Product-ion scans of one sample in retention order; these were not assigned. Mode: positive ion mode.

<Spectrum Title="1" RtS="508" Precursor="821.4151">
<x>685.437 686.442 687.445 688.448</x>
<intensity>100 49 11 2</intensity>
</Spectrum>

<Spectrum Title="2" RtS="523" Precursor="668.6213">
<x>90.947 121.032 156.965 158.941 172.959 226.933 240.952 283.251 284.253 285.256 293.123 309.266 311.283 312.287 519.259 665.298 666.460 668.620</x>
<intensity>2 2 2 8 4 15 4 100 17 2 2 6 98 25 4 3 2 24</intensity>
</Spectrum>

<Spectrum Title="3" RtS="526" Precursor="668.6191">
<x>90.945 132.960 158.940 172.956 197.061 226.933 253.124 283.249 284.253 295.143 309.266 311.283 312.286 313.288 519.258 665.542 666.600 668.622</x>
<intensity>5 3 13 3 4 17 3 98 19 3 4 100 17 4 5 3 3 28</intensity>
</Spectrum>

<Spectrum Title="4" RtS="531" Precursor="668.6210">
<x>90.944 158.940 172.957 176.995 226.935 240.950 283.250 284.254 309.120 309.268 311.283 312.287 313.286 519.262 665.561 666.596 666.643 668.620</x>
<intensity>6 7 2 4 13 2 100 17 2 3 73 19 4 4 2 3 3 24</intensity>
</Spectrum>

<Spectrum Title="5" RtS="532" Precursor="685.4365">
<x>226.932 685.436</x>
<intensity>1 100</intensity>
</Spectrum>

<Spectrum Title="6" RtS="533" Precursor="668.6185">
<x>90.945 104.962 158.939 226.935 283.249 284.253 285.258 309.261 310.284 311.283 312.286 313.287 351.142 519.252 665.342 666.548 668.615</x>
<intensity>3 2 9 15 100 16 3 4 2 81 31 3 2 5 2 3 27</intensity>
</Spectrum>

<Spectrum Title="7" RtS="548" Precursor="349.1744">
<x>198.970 249.093 268.045 291.106 347.164 349.172</x>
<intensity>6 6 8 6 10 100</intensity>
</Spectrum>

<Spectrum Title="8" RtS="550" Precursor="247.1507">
<x>83.029 107.031 124.059 125.062 148.063 165.090</x>
<intensity>3 10 100 5 27 10</intensity>
</Spectrum>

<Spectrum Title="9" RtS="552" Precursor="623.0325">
<x>90.945 158.942 184.866 200.933 214.949 331.939 333.938 351.948 393.962 413.972 415.964 455.981 475.988 477.985 540.001 540.999 558.015 623.032</x>
<intensity>9 9 9 32 15 10 9 9 31 12 17 21 25 36 100 12 33 88</intensity>
</Spectrum>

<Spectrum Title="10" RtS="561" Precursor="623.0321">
<x>269.920 287.934 289.931 290.913 331.943 351.951 353.943 393.964 413.970 415.966 455.982 457.981 475.992 477.984 540.004 541.005 558.015 623.031</x>
<intensity>6 7 11 7 13 11 6 27 14 13 24 6 24 42 100 9 35 84</intensity>
</Spectrum>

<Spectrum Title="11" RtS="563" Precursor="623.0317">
<x>269.924 289.929 290.914 329.947 331.944 351.951 373.956 393.962 413.971 415.966 455.983 457.978 475.989 477.986 540.004 541.007 558.015 623.032</x>
<intensity>6 9 6 5 13 11 7 25 17 14 24 8 22 40 100 8 29 78</intensity>
</Spectrum>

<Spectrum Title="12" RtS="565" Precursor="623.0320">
<x>125.965 269.923 289.929 290.915 331.944 333.939 351.950 353.947 393.963 413.971 415.965 455.981 475.989 477.985 540.003 541.003 558.015 623.031</x>
<intensity>5 6 8 6 12 6 11 5 29 16 15 22 25 44 100 9 38 85</intensity>
</Spectrum>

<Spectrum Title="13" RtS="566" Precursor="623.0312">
<x>287.935 289.929 290.915 309.939 331.943 351.949 353.946 393.964 413.970 415.965 455.981 457.977 475.989 477.986 540.003 541.006 558.015 623.032</x>
<intensity>6 8 6 6 11 9 7 24 16 15 20 8 25 39 100 8 35 83</intensity>
</Spectrum>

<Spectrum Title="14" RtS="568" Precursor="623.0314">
<x>269.923 289.930 329.947 331.943 333.937 351.950 353.944 393.962 413.972 415.965 455.983 457.979 475.990 477.985 540.003 541.004 558.015 623.031</x>
<intensity>5 6 6 15 5 10 5 27 17 14 20 6 22 37 100 9 34 95</intensity>
</Spectrum>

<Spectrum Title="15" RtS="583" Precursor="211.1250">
<x>70.029 86.064 90.870 92.990 98.029 98.944 111.999 114.062 130.975 138.101 148.987 150.909 153.043 154.049 155.132 164.963 183.128 211.124</x>
<intensity>46 23 19 24 37 12 12 15 10 42 12 11 13 100 21 11 26 53</intensity>
</Spectrum>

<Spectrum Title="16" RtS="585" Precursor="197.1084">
<x>70.029 70.923 72.902 90.915 98.029 98.944 111.955 114.918 124.085 124.991 132.932 142.929 150.944 154.050 155.949 168.957 173.962 197.107</x>
<intensity>11 20 37 9 11 18 12 11 11 10 100 25 71 17 11 9 10 11</intensity>
</Spectrum>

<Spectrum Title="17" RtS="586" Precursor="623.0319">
<x>269.922 289.929 291.925 331.943 351.951 353.945 373.957 393.963 413.970 415.965 455.982 457.978 475.989 477.985 540.003 541.006 558.015 623.032</x>
<intensity>6 8 6 14 9 5 5 25 17 14 20 7 24 39 100 10 32 91</intensity>
</Spectrum>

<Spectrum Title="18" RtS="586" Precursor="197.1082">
<x>70.030 70.922 72.902 90.915 98.029 98.944 111.955 114.920 116.954 124.083 124.991 132.931 136.992 142.928 150.945 154.051 155.950 168.957</x>
<intensity>14 14 30 10 14 15 10 10 9 17 12 100 10 27 86 30 15 12</intensity>
</Spectrum>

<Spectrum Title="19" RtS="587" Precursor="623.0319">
<x>269.922 289.929 290.914 331.943 351.950 353.947 373.956 393.963 413.970 415.965 455.982 457.977 475.989 477.985 540.004 541.006 558.015 623.032</x>
<intensity>5 9 5 14 11 5 5 25 18 15 21 8 25 40 100 10 34 86</intensity>
</Spectrum>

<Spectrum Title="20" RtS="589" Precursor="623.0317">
<x>269.923 287.934 289.930 290.914 331.943 351.950 373.955 393.963 413.970 415.965 455.982 457.979 475.989 477.985 540.004 541.006 558.014 623.031</x>
<intensity>6 5 9 6 16 11 6 26 17 15 21 7 27 41 100 9 34 84</intensity>
</Spectrum>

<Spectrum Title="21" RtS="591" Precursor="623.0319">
<x>269.922 287.934 289.930 290.914 329.947 331.943 351.950 393.963 413.970 415.966 455.982 457.979 475.990 477.985 540.004 541.006 558.015 623.032</x>
<intensity>6 5 8 5 5 14 11 26 17 14 22 7 25 38 100 10 33 86</intensity>
</Spectrum>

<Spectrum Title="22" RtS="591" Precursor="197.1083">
<x>70.030 70.922 72.902 90.916 98.028 98.945 111.955 114.918 116.956 124.084 124.992 132.932 142.928 150.945 154.049 155.951 169.111 197.108</x>
<intensity>36 20 32 13 34 23 13 13 11 16 17 100 28 76 52 19 19 14</intensity>
</Spectrum>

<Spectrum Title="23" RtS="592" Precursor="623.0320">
<x>269.923 287.934 289.930 290.914 331.944 351.950 373.956 393.963 413.970 415.965 455.982 457.978 475.989 477.985 540.004 541.008 558.015 623.032</x>
<intensity>6 5 10 6 14 11 5 28 18 15 22 7 26 41 100 10 35 91</intensity>
</Spectrum>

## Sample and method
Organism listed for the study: Skin microbe isolates
MS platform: impact HD
Preparation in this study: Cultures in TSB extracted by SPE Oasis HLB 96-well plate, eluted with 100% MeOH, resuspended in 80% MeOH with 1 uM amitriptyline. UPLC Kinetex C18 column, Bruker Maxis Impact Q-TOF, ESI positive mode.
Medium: TSB
Setting: human skin isolate
Material: culture extract of skin isolate
Extract: SPE HLB, 100% MeOH elution
Title: Human Skin Microbiome Isolates
